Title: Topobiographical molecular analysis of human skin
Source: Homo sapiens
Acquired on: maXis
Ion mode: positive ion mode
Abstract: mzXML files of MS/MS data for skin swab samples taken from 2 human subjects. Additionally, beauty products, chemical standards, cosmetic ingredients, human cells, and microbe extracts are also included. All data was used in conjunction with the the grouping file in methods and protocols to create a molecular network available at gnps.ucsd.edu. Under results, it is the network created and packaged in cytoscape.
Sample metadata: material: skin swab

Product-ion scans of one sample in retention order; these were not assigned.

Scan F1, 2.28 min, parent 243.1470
[197.1272, 100]|[132.1020, 30]|[129.0663, 22]|[198.1301, 20]|[169.1349, 10]|[221.0309, 5]|
[209.1156, 4]|[211.0232, 4]|[240.1525, 4]|[95.0918, 4]|[225.1705, 4]|[133.1037, 4]|
[135.0790, 4]|[153.1007, 4]|[202.1113, 4]|[210.1173, 4]|[181.0912, 4]|[197.0724, 4]|
[200.1404, 4]|[228.2358, 4]|[95.0588, 4]|[104.0467, 4]

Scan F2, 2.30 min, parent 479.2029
[185.0788, 100]|[227.0920, 78]|[209.0793, 75]|[281.1021, 74]|[251.0905, 36]|[299.1133, 33]|
[194.0576, 32]|[179.0312, 23]|[163.0605, 23]|[282.1103, 23]|[311.1107, 23]|[317.1253, 21]|
[153.0539, 20]|[167.0661, 20]|[182.0557, 19]|[197.0799, 19]|[259.0927, 16]|[163.0402, 16]|
[263.0927, 16]|[139.0780, 15]|[192.0791, 15]|[154.0621, 14]

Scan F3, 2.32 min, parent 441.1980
[260.1572, 100]|[147.0773, 94]|[373.2228, 94]|[422.2060, 85]|[185.0870, 76]|[307.1281, 76]|
[326.0659, 76]|[205.1072, 74]|[116.0707, 71]|[232.0876, 71]|[243.1350, 71]|[261.1040, 71]|
[293.1279, 68]|[201.1234, 65]|[289.0710, 65]|[174.0681, 62]|[195.0876, 62]|[215.1269, 62]|
[257.1292, 62]|[415.1156, 62]|[162.0921, 59]|[253.1122, 59]

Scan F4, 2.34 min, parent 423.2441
[93.0383, 100]|[291.0872, 100]|[405.7312, 96]|[339.1989, 93]|[139.0500, 86]|[209.0766, 86]|
[221.1257, 86]|[365.1475, 86]|[156.0767, 82]|[207.0738, 82]|[225.1290, 82]|[384.8776, 82]|
[135.1207, 79]|[223.0753, 79]|[255.1280, 79]|[319.0853, 75]|[295.1621, 71]|[119.0520, 68]|
[181.0941, 68]|[417.2167, 68]|[405.2236, 61]|[405.1662, 57]

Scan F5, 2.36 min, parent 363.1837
[276.1703, 100]|[141.0687, 89]|[299.1803, 89]|[123.0416, 85]|[209.1100, 85]|[255.1882, 85]|
[293.0836, 85]|[167.1093, 82]|[361.2410, 82]|[141.1017, 78]|[159.0564, 78]|[164.0802, 74]|
[166.0803, 74]|[204.1346, 74]|[121.1042, 70]|[154.9931, 70]|[201.1226, 70]|[304.1639, 52]|
[320.1728, 48]

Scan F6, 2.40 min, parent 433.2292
[209.0792, 100]|[139.0406, 54]|[106.0703, 45]|[203.0311, 43]|[147.0821, 41]|[243.1382, 41]|
[145.0805, 39]|[143.1068, 38]|[152.0494, 38]|[207.0795, 38]|[264.0551, 38]|[431.2404, 38]|
[223.1050, 36]|[233.0790, 36]|[107.0492, 34]|[120.0796, 34]|[245.1979, 34]|[251.1286, 34]|
[288.0848, 34]|[289.0372, 34]|[387.0570, 34]|[416.2466, 34]

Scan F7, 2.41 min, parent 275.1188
[202.0886, 100]|[159.0916, 38]|[156.0799, 18]|[203.0877, 18]|[128.0645, 17]|[258.0793, 16]|
[129.0699, 15]|[160.0946, 14]|[166.0632, 13]|[115.0526, 10]|[195.9165, 10]|[219.0961, 10]|
[240.0724, 10]|[254.2615, 10]|[132.1046, 9]|[155.0718, 9]|[230.0942, 9]|[241.1194, 9]|
[257.1036, 9]|[168.0718, 8]|[193.1871, 8]|[212.1668, 8]

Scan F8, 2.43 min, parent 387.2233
[207.1385, 100]|[371.2274, 55]|[177.1133, 26]|[133.0857, 22]|[189.1239, 15]|[95.0848, 15]|
[149.0938, 14]|[372.2323, 12]|[135.1162, 12]|[208.1431, 11]|[221.1362, 10]|[178.1168, 7]|
[283.1774, 7]|[327.2014, 7]|[119.0842, 6]|[225.1557, 6]|[163.1101, 6]|[265.1705, 6]|
[151.0781, 5]|[161.1333, 5]|[165.1278, 5]|[143.1185, 5]

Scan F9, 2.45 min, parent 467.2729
[287.1490, 100]|[281.1373, 57]|[152.0493, 48]|[464.3115, 48]|[400.7564, 46]|[213.1185, 45]|
[297.1239, 45]|[376.0589, 43]|[135.0767, 41]|[171.1114, 41]|[240.1433, 41]|[155.0178, 39]|
[161.0585, 39]|[247.1505, 39]|[137.0596, 38]|[143.1115, 38]|[300.1783, 38]|[447.2661, 38]|
[209.0771, 36]|[210.0770, 36]|[231.0378, 36]|[385.2167, 36]

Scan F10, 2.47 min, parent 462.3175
[445.2645, 100]|[446.2664, 36]|[447.2675, 13]|[215.1297, 12]|[239.1483, 10]|[145.0843, 10]|
[133.0843, 9]|[409.1683, 9]|[339.1898, 8]|[413.2300, 8]|[349.1424, 7]|[129.1053, 7]|
[216.1370, 7]|[428.0227, 7]|[138.0553, 7]|[163.0986, 7]|[209.0898, 7]|[213.0904, 7]|
[285.1295, 7]|[393.1118, 7]|[113.0596, 6]|[129.0545, 6]

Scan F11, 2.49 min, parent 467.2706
[381.1690, 100]|[282.1212, 89]|[387.1153, 89]|[106.0497, 85]|[171.1296, 85]|[260.0736, 85]|
[271.0793, 85]|[377.9619, 85]|[383.1979, 85]|[437.8430, 85]|[222.1526, 81]|[221.0782, 78]|
[265.1480, 78]|[175.1215, 74]|[93.9629, 70]|[181.0537, 70]|[217.0263, 70]|[315.1127, 70]|
[405.9310, 70]

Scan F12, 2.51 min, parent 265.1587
[193.0839, 100]|[187.1106, 90]|[111.0425, 81]|[213.1118, 72]|[201.1266, 68]|[128.0625, 55]|
[109.1015, 54]|[137.0934, 53]|[159.0788, 50]|[157.0865, 49]|[159.1136, 49]|[211.1083, 47]|
[105.0712, 46]|[91.0564, 40]|[207.1079, 40]|[231.1191, 38]|[141.0827, 37]|[157.1067, 37]|
[161.0926, 36]|[121.0997, 35]|[131.0837, 35]|[177.0023, 35]

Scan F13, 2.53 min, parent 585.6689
[337.1041, 100]|[334.1496, 80]|[579.2233, 73]|[577.2584, 71]|[221.0764, 63]|[560.2277, 61]|
[516.7401, 59]|[189.0806, 55]|[365.1393, 55]|[579.9648, 55]|[216.0929, 53]|[469.6944, 53]|
[369.8691, 51]|[382.2369, 51]|[471.7174, 51]|[261.0973, 49]|[485.1589, 49]|[573.5576, 49]|
[485.6934, 47]|[582.8127, 47]|[171.1087, 45]|[224.0529, 45]

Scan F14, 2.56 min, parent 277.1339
[166.0866, 100]|[120.0798, 81]|[231.1111, 75]|[223.1338, 20]|[232.1191, 18]|[167.0897, 15]|
[103.0574, 14]|[149.0222, 14]|[121.0826, 12]|[136.0652, 10]|[172.2212, 10]|[179.0743, 10]|
[201.1121, 10]|[249.2585, 10]|[203.0707, 9]|[213.1108, 9]|[125.0611, 9]|[167.9121, 9]|
[171.1229, 9]|[186.0896, 9]|[221.1167, 9]|[222.1142, 9]

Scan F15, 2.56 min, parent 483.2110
[315.1240, 100]|[122.0319, 84]|[137.0591, 76]|[195.0969, 73]|[251.1139, 73]|[295.0918, 65]|
[154.1206, 51]|[242.1099, 51]|[299.0737, 51]|[186.1018, 49]|[281.1373, 49]|[171.0283, 47]|
[133.0487, 45]|[189.0672, 45]|[481.6844, 45]|[316.1208, 43]|[339.1951, 43]|[111.0582, 41]|
[219.0168, 41]|[249.0608, 41]|[109.0995, 39]|[138.0646, 39]

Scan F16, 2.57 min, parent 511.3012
[267.1597, 100]|[141.0899, 79]|[433.1301, 79]|[315.1235, 73]|[392.2175, 73]|[497.6672, 73]|
[120.0778, 70]|[157.1016, 70]|[172.1246, 70]|[180.0841, 70]|[470.2251, 70]|[110.0673, 67]|
[187.0986, 67]|[283.0954, 67]|[318.1412, 67]|[356.0376, 67]|[375.1881, 67]|[153.0537, 64]|
[166.9782, 64]|[225.0692, 64]|[470.5571, 64]|[492.3081, 64]

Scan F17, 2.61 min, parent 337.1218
[156.0789, 100]|[121.9742, 96]|[317.2266, 96]|[107.0882, 92]|[125.0321, 92]|[317.1558, 92]|
[121.0394, 88]|[232.0329, 88]|[263.1735, 88]|[282.1726, 88]|[146.0686, 83]|[183.1060, 83]|
[199.1880, 83]|[257.1194, 83]|[268.0956, 83]|[278.0864, 83]|[322.1785, 83]|[119.0844, 79]|
[135.0605, 79]|[226.0992, 79]|[299.1834, 79]|[291.2018, 67]

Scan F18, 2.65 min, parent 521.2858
[337.1023, 100]|[507.4900, 71]|[431.1334, 61]|[291.1176, 59]|[501.2716, 58]|[267.1586, 47]|
[120.0779, 46]|[500.5049, 44]|[258.1086, 42]|[441.1355, 42]|[237.1241, 41]|[197.0849, 39]|
[205.0813, 39]|[260.1344, 39]|[517.2374, 39]|[232.1086, 37]|[278.0975, 37]|[330.1494, 37]|
[347.1129, 37]|[357.1410, 37]|[357.1748, 37]|[362.1167, 37]

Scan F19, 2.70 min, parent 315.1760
[279.1376, 100]|[211.0743, 35]|[280.1401, 27]|[149.0599, 11]|[115.0551, 10]|[297.1506, 10]|
[237.0891, 9]|[105.0341, 8]|[225.0917, 8]|[199.0751, 7]|[107.0495, 6]|[241.0863, 6]|
[212.0756, 6]|[128.0619, 5]|[226.0922, 5]|[205.0976, 5]|[131.0471, 4]|[141.0709, 4]|
[298.1544, 4]|[120.0777, 4]|[130.0621, 4]|[155.0833, 4]

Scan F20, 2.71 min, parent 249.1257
[187.0759, 100]|[128.0607, 71]|[143.0486, 64]|[130.0788, 49]|[204.0818, 48]|[116.0598, 46]|
[131.0846, 45]|[159.0812, 44]|[141.0695, 43]|[189.0890, 43]|[199.0757, 42]|[117.0695, 40]|
[157.0665, 39]|[131.0472, 38]|[144.0585, 37]|[221.1194, 37]|[111.0475, 36]|[219.0989, 36]|
[183.0629, 35]|[218.8312, 35]|[171.0852, 32]|[118.0409, 31]

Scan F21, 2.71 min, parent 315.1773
[279.1383, 100]|[211.0751, 26]|[120.0808, 24]|[280.1387, 21]|[297.1497, 20]|[237.0922, 18]|
[241.0845, 18]|[149.0597, 16]|[225.0893, 14]|[133.0674, 12]|[105.0335, 11]|[161.0929, 9]|
[270.1241, 9]|[212.0828, 8]|[115.0532, 8]|[153.0689, 8]|[106.0394, 7]|[300.1229, 7]|
[253.1192, 6]|[178.0804, 6]|[217.1228, 6]|[127.0568, 5]

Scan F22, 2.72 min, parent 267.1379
[249.1120, 100]|[115.0538, 11]|[265.1386, 11]|[187.0755, 11]|[128.0620, 10]|[250.1151, 9]|
[157.0643, 9]|[207.1385, 9]|[123.0855, 5]|[175.0782, 5]|[229.0563, 5]|[170.0881, 5]|
[95.0839, 5]|[105.0793, 5]|[117.0536, 5]|[152.0639, 5]|[116.0601, 5]|[134.0710, 5]|
[156.1062, 5]|[158.0698, 5]|[204.0750, 5]|[239.0813, 5]

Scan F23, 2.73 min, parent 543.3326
[133.0860, 100]|[305.1587, 65]|[155.0689, 57]|[287.1475, 48]|[349.1842, 45]|[499.2721, 45]|
[177.1126, 41]|[261.1324, 39]|[455.2534, 37]|[221.1381, 37]|[239.1476, 32]|[137.0572, 30]|
[151.0393, 29]|[167.0667, 28]|[393.2077, 27]|[195.1194, 26]|[288.1519, 24]|[217.1071, 23]|
[99.0448, 22]|[181.0521, 22]|[243.1199, 20]|[219.1273, 20]

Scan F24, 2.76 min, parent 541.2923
[181.0481, 100]|[343.1041, 26]|[199.0581, 18]|[281.0949, 17]|[451.4888, 16]|[531.7253, 15]|
[206.0677, 14]|[499.2736, 14]|[522.6186, 14]|[539.2565, 14]|[129.1063, 13]|[222.8108, 13]|
[456.7593, 13]|[523.1492, 13]|[177.1110, 13]|[325.0945, 13]|[436.2717, 13]|[256.0525, 12]|
[368.0667, 12]|[414.1233, 12]|[507.4897, 12]|[212.0728, 12]

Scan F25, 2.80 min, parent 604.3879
[587.3273, 100]|[588.3303, 27]|[99.0432, 16]|[261.1347, 14]|[393.2125, 14]|[133.0844, 14]|
[405.1919, 11]|[291.1187, 10]|[305.1608, 10]|[167.0707, 9]|[589.3297, 9]|[438.2343, 8]|
[260.1443, 8]|[103.0574, 7]|[270.0329, 7]|[287.1518, 7]|[573.0678, 7]|[149.0610, 7]|
[181.0565, 7]|[349.1861, 7]|[246.0421, 6]|[283.9557, 6]

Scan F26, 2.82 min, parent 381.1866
[363.1516, 100]|[121.0401, 60]|[319.1692, 22]|[181.1100, 15]|[365.1633, 15]|[200.0505, 14]|
[294.0169, 14]|[300.1371, 14]|[169.0941, 13]|[281.0885, 13]|[183.0281, 13]|[183.0577, 13]|
[303.1688, 13]|[308.1986, 13]|[331.2163, 13]|[374.0106, 13]|[297.0588, 12]|[126.9513, 11]|
[165.1259, 11]|[194.0808, 11]|[195.1153, 11]|[204.9792, 11]

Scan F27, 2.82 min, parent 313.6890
[149.0584, 100]|[305.1587, 87]|[125.0589, 42]|[151.0400, 38]|[105.0326, 36]|[295.0805, 34]|
[279.1386, 31]|[244.1591, 29]|[303.1861, 29]|[311.1994, 28]|[151.0752, 26]|[237.0907, 26]|
[189.0918, 25]|[187.0659, 24]|[230.1140, 24]|[152.0420, 23]|[207.0651, 23]|[229.0747, 23]|
[261.1317, 23]|[287.0901, 23]|[109.0247, 22]|[169.0812, 22]

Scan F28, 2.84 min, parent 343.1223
[181.0498, 100]|[325.0920, 16]|[199.0593, 12]|[182.0522, 8]|[163.0749, 7]|[127.0379, 5]|
[155.0694, 4]|[145.0486, 4]|[153.0555, 3]|[97.0290, 3]|[326.0954, 3]|[109.0279, 3]|
[140.0470, 2]

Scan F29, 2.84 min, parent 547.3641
[133.0857, 100]|[177.1118, 72]|[221.1383, 26]|[309.1921, 16]|[265.1643, 15]|[503.3051, 12]|
[175.0971, 10]|[353.2191, 9]|[219.1200, 8]|[134.0893, 7]|[459.2834, 7]|[504.3119, 7]|
[283.1783, 6]|[397.2435, 6]|[505.3028, 4]|[178.1125, 4]|[416.2581, 4]|[529.3270, 4]|
[485.3018, 4]|[327.2003, 3]|[271.0074, 3]|[331.1404, 3]

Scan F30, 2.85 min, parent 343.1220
[181.0496, 100]|[163.0757, 27]|[199.0582, 15]|[325.0893, 11]|[105.0331, 9]|[326.1022, 8]|
[138.0303, 7]|[341.1933, 7]|[182.0539, 6]|[164.0785, 6]|[118.0864, 6]|[140.0489, 6]|
[109.0289, 5]|[147.1231, 4]|[284.1512, 4]|[341.1630, 4]|[108.0208, 4]|[159.0338, 4]|
[200.0140, 4]|[219.0757, 4]|[324.1911, 4]|[137.0620, 4]
